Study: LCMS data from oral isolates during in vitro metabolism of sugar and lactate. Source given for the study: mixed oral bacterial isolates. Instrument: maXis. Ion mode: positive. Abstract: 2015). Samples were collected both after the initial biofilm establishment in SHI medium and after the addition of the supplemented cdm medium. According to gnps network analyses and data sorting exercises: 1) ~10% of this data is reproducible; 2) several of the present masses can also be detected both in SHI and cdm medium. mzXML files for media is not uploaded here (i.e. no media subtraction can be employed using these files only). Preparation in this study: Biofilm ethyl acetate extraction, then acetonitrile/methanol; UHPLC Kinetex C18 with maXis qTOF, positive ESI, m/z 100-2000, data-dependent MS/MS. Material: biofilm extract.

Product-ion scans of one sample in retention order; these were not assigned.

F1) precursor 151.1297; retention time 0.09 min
W (below 5%) at m/z 107.071 121.092 122.064 122.093 136.105 148.113.
M (5-25%) at m/z 120.080 151.129.
S (25-60%) at m/z 134.096.
Vs (above 60% of base peak) at m/z 135.103.

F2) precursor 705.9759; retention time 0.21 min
M (5-25%) at m/z 270.994 322.361 349.015 416.857 541.572 586.730 645.016 646.013 705.985.
Vs (above 60% of base peak) at m/z 644.011.

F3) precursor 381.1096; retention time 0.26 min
M (5-25%) at m/z 167.968 198.875 296.931 332.812 334.803 336.799.
S (25-60%) at m/z 196.876 214.847 296.062.
Vs (above 60% of base peak) at m/z 212.852.

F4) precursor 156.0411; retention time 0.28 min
M (5-25%) at m/z 110.069 112.050 113.056 118.920 140.069 140.142.
Vs (above 60% of base peak) at m/z 156.040.

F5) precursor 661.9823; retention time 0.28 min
W (below 5%) at m/z 196.877 478.711.
M (5-25%) at m/z 174.895 212.852 219.025 314.801 550.627 614.631 661.981.
Vs (above 60% of base peak) at m/z 659.984.

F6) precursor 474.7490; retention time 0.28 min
M (5-25%) at m/z 142.951 176.895 198.875 294.855 296.816 320.803.
S (25-60%) at m/z 180.902 278.883 436.793.
Vs (above 60% of base peak) at m/z 196.877.

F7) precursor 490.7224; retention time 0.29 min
M (5-25%) at m/z 212.851 276.842 278.880 296.853 452.770 454.760.
S (25-60%) at m/z 174.895 198.872.
Vs (above 60% of base peak) at m/z 196.876 294.855.

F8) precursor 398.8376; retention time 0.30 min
M (5-25%) at m/z 182.906 203.049 215.055 259.001 282.855 302.020.
S (25-60%) at m/z 164.929 380.827.
Vs (above 60% of base peak) at m/z 180.903 300.862.

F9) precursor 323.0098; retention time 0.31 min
M (5-25%) at m/z 124.939 136.933 164.930 203.052 212.961 229.871 252.920 270.928.
S (25-60%) at m/z 145.048.
Vs (above 60% of base peak) at m/z 142.947.

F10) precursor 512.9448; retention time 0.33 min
M (5-25%) at m/z 256.969 334.914 414.884 415.965.
S (25-60%) at m/z 196.952 214.964 270.915 316.993 335.002.
Vs (above 60% of base peak) at m/z 414.973.

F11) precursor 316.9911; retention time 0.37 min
M (5-25%) at m/z 118.919 180.957 187.107 215.002 228.972.
S (25-60%) at m/z 154.940 244.971 262.980.
Vs (above 60% of base peak) at m/z 136.930 226.962.

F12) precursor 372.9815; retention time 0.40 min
S (25-60%) at m/z 136.929 138.972 154.936 156.980 192.999 293.017.
Vs (above 60% of base peak) at m/z 174.988 254.955 272.966 275.005.
